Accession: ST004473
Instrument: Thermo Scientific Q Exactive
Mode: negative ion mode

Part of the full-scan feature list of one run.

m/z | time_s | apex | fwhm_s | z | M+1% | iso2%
714.956 | 1051 | 3.7e5 | 7 | - | - | -
623.983 | 1051 | 3.6e5 | 22 | - | - | -
770.977 | 1051 | 3.6e5 | 11 | - | - | -
551.444 | 1051 | 3.3e5 | 11 | - | - | -
692.974 | 1051 | 3.1e5 | 6 | - | - | -
677.495 | 1051 | 2.9e5 | 4 | - | - | -
685.975 | 1051 | 2.6e5 | 4 | - | - | -
308.031 | 1051 | 2.4e5 | 11 | - | - | -
98.975 | 1051 | 2.3e5 | 5 | - | - | -
510.016 | 1051 | 1.7e5 | 22 | - | - | -
770.948 | 1052 | 1.4e5 | 5 | - | - | -
561.974 | 1053 | 2.4e5 | 3 | - | - | -
606.999 | 1053 | 1.6e5 | 10 | - | - | -
582.981 | 1053 | 4.1e5 | 10 | - | - | -
599.958 | 1053 | 3.2e5 | 11 | - | - | -
330.989 | 1053 | 3.0e5 | 9 | - | - | -
344.813 | 1053 | 2.7e5 | 3 | - | - | -
180.932 | 1053 | 2.5e5 | 3 | - | - | -
942.941 | 1053 | 2.2e5 | 3 | - | - | -
606.942 | 1053 | 2.2e5 | 4 | - | - | -
493.985 | 1053 | 2.0e5 | 9 | - | - | -
322.995 | 1053 | 1.9e5 | 2 | - | - | -
492.006 | 1053 | 1.6e5 | 4 | - | - | -
756.953 | 1053 | 1.1e5 | 4 | - | - | -
846.945 | 1053 | 1.0e5 | 4 | - | - | -
594.961 | 1054 | 3.7e5 | 5 | - | - | -
345.221 | 1054 | 3.4e5 | 8 | - | - | -
630.960 | 1054 | 3.3e5 | 6 | - | - | -
558.454 | 1054 | 2.4e5 | 4 | - | - | -
674.951 | 1054 | 2.3e5 | 4 | - | - | -
422.968 | 1054 | 2.3e5 | 6 | - | - | -
225.994 | 1054 | 2.1e5 | 4 | - | - | -
112.052 | 1054 | 2.0e5 | 13 | - | - | -
860.938 | 1054 | 2.0e5 | 3 | - | - | -
447.967 | 1054 | 1.8e5 | 3 | - | - | -
365.964 | 1054 | 1.7e5 | 10 | - | - | -
682.938 | 1054 | 1.3e5 | 5 | - | - | -
121.031 | 1054 | 8.3e4 | 11 | - | - | -
369.980 | 1054 | 4.1e5 | 7 | - | - | -
577.950 | 1054 | 3.9e5 | 6 | 1 | 48 | -
553.960 | 1054 | 2.8e5 | 4 | - | - | -
346.011 | 1054 | 2.5e5 | 11 | - | - | -
614.929 | 1054 | 2.5e5 | 4 | - | - | -
263.149 | 1054 | 2.4e5 | 7 | - | - | -
521.969 | 1054 | 2.2e5 | 2 | - | - | -
696.933 | 1054 | 2.0e5 | 5 | - | - | -
512.958 | 1054 | 1.9e5 | 3 | - | - | -
568.985 | 1054 | 1.9e5 | 4 | - | - | -
464.471 | 1054 | 1.8e5 | 4 | - | - | -
138.988 | 1054 | 1.7e5 | 2 | - | - | -
236.065 | 1054 | 1.3e5 | 3 | - | - | -
908.918 | 1054 | 1.2e5 | 3 | - | - | -
548.957 | 1055 | 3.1e5 | 6 | - | - | -
569.934 | 1055 | 2.9e5 | 4 | - | - | -
610.936 | 1055 | 2.5e5 | 3 | - | - | -
442.964 | 1055 | 2.2e5 | 4 | - | - | -
744.911 | 1055 | 2.2e5 | 4 | - | - | -
283.961 | 1055 | 1.9e5 | 16 | - | - | -
600.934 | 1055 | 1.7e5 | 4 | - | - | -
573.956 | 1055 | 1.5e5 | 2 | - | - | -
140.799 | 1055 | 1.5e5 | 5 | - | - | -
673.974 | 1055 | 1.2e5 | 3 | - | - | -
137.028 | 1055 | 1.1e5 | 4 | - | - | -
362.988 | 1055 | 1.1e5 | 4 | - | - | -
475.950 | 1055 | 4.0e5 | 6 | - | - | -
495.946 | 1055 | 1.7e5 | 4 | - | - | -
517.452 | 1055 | 1.7e5 | 5 | - | - | -
264.008 | 1055 | 1.4e5 | 6 | - | - | -
227.005 | 1055 | 1.4e5 | 3 | - | - | -
245.997 | 1055 | 1.3e5 | 9 | - | - | -
454.945 | 1055 | 1.3e5 | 2 | - | - | -
728.880 | 1055 | 1.2e5 | 4 | - | - | -
141.235 | 1055 | 1.1e5 | 4 | - | - | -
143.999 | 1055 | 1.1e5 | 5 | - | - | -
574.910 | 1055 | 9.2e4 | 5 | - | - | -
100.986 | 1056 | 3.9e5 | 4 | - | - | -
662.908 | 1056 | 2.0e5 | 6 | - | - | -
487.931 | 1056 | 1.6e5 | 4 | - | - | -
518.931 | 1056 | 1.6e5 | 5 | - | - | -
314.969 | 1056 | 1.3e5 | 8 | - | - | -
140.988 | 1056 | 1.1e5 | 2 | - | - | -
592.947 | 1056 | 1.0e5 | 3 | - | - | -
116.928 | 1057 | 4.2e5 | 3 | - | - | -
196.994 | 1057 | 4.0e5 | 3 | - | - | -
466.954 | 1057 | 3.0e5 | 6 | - | - | -
532.925 | 1057 | 2.8e5 | 4 | - | - | -
329.175 | 1057 | 1.2e5 | 6 | - | - | -
446.929 | 1057 | 1.0e5 | 3 | - | - | -
462.938 | 1057 | 9.9e4 | 6 | - | - | -
552.928 | 1057 | 9.1e4 | 3 | - | - | -
213.086 | 1057 | 8.2e4 | 4 | - | - | -
362.972 | 1057 | 8.1e4 | 2 | - | - | -
141.063 | 1057 | 6.0e4 | 4 | - | - | -
384.951 | 1057 | 3.3e5 | 7 | - | - | -
101.981 | 1057 | 3.3e5 | 3 | - | - | -
130.060 | 1057 | 2.5e5 | 12 | - | - | -
298.932 | 1057 | 2.2e5 | 17 | - | - | -
232.979 | 1057 | 1.9e5 | 4 | - | - | -
580.905 | 1057 | 1.7e5 | 5 | - | - | -
451.975 | 1057 | 1.4e5 | 6 | - | - | -
